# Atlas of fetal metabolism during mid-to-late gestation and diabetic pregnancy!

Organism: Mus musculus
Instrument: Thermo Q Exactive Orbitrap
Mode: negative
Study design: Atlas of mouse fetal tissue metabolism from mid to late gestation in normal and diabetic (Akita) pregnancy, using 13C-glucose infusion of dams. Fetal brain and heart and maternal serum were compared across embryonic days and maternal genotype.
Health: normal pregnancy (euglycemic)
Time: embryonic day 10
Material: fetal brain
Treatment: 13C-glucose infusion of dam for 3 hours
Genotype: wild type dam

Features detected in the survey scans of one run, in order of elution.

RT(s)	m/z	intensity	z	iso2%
1138	724.610	4.3e4	-	-
1138	522.751	4.2e4	-	-
1138	232.904	4.1e4	-	-
1138	280.848	4.1e4	-	-
1138	582.689	3.9e4	-	-
1138	536.700	3.7e4	-	-
1138	182.909	3.6e4	-	-
1138	180.987	3.5e4	-	-
1138	115.015	2.8e4	-	-
1138	522.724	2.8e4	-	-
1141	160.971	6.0e4	-	-
1141	106.992	5.5e4	-	-
1141	620.709	3.4e4	-	-
1141	341.819	3.3e4	-	-
1141	202.916	2.9e4	-	-
1141	846.547	2.8e4	-	-
1141	156.101	2.3e4	-	-
1145	116.944	1.7e5	-	-
1145	116.973	9.2e4	-	-
1145	116.925	8.8e4	-	-
1145	156.938	5.6e4	-	-
1145	100.963	5.4e4	-	-
1145	160.942	5.0e4	-	-
1145	160.894	2.9e4	-	-
1148	266.009	4.4e4	-	-
1148	134.924	3.2e4	-	-
1148	952.511	2.0e4	-	-
1148	808.591	2.0e4	-	-
1151	116.949	3.8e4	-	-
1151	116.966	3.6e4	-	-
1151	968.484	2.0e4	-	-
1155	182.895	3.8e4	-	-
1155	492.757	1.7e4	-	-
1155	740.583	1.5e4	-	-
1158	116.963	7.6e4	-	-
1158	553.725	1.5e4	-	-
1161	704.626	1.4e4	-	-
1165	160.926	2.5e4	-	-
1165	840.538	1.6e4	-	-
1165	682.644	1.3e4	-	-
1169	182.955	8.3e4	-	-
1169	618.646	3.1e4	-	-
1169	680.646	2.7e4	-	-
1169	718.601	1.9e4	-	-
1169	620.644	1.7e4	-	-
1169	561.712	1.5e4	-	-
1169	758.620	1.3e4	-	-
1169	135.065	1.2e4	-	-
1169	519.721	1.2e4	-	-
1169	341.819	1.1e4	-	-
1172	496.709	9.4e4	-	-
1172	474.728	5.6e4	-	-
1172	536.727	4.9e4	-	-
1172	558.709	4.7e4	1	-
1172	658.665	4.4e4	-	-
1172	596.665	4.2e4	-	-
1172	182.946	2.1e4	-	-
1172	178.902	1.6e4	-	-
1172	698.619	1.6e4	-	-
1172	856.512	1.6e4	-	-
1172	538.698	1.5e4	-	-
1172	734.576	1.4e4	-	-
1172	498.771	1.2e4	-	-
1172	550.722	1.2e4	-	-
1172	720.599	1.2e4	-	-
1172	720.665	1.2e4	-	-
1175	438.770	5.2e4	-	-
1175	376.769	4.2e4	-	-
1175	512.682	3.9e4	-	-
1175	430.737	3.5e4	-	-
1175	636.684	2.7e4	-	-
1175	574.682	2.6e4	-	-
1175	476.725	2.5e4	-	-
1175	538.725	2.3e4	-	-
1175	696.620	2.3e4	-	-
1175	598.663	2.3e4	-	-
1175	634.620	2.1e4	-	-
1175	514.680	1.8e4	-	-
1175	432.735	1.6e4	-	-
1175	674.638	1.5e4	-	-
1175	818.559	1.4e4	-	-
1175	780.604	1.3e4	-	-
1175	552.674	1.2e4	-	-
1175	638.681	1.2e4	-	-
1179	660.663	1.9e4	-	-
1179	184.987	1.6e4	-	-
1179	117.953	1.4e4	-	-
1179	612.638	1.4e4	-	-
1179	622.707	1.3e4	-	-
1183	340.828	1.8e4	-	-
1183	518.732	1.7e4	-	-
1183	508.730	1.4e4	-	-
1183	161.943	1.4e4	-	-
1183	185.026	1.1e4	-	-
1183	403.920	9.4e3	-	-
1186	314.849	2.7e4	-	-
1186	294.850	1.9e4	-	-
1186	238.883	1.8e4	-	-
1186	498.733	1.8e4	-	-
1186	272.837	1.7e4	-	-
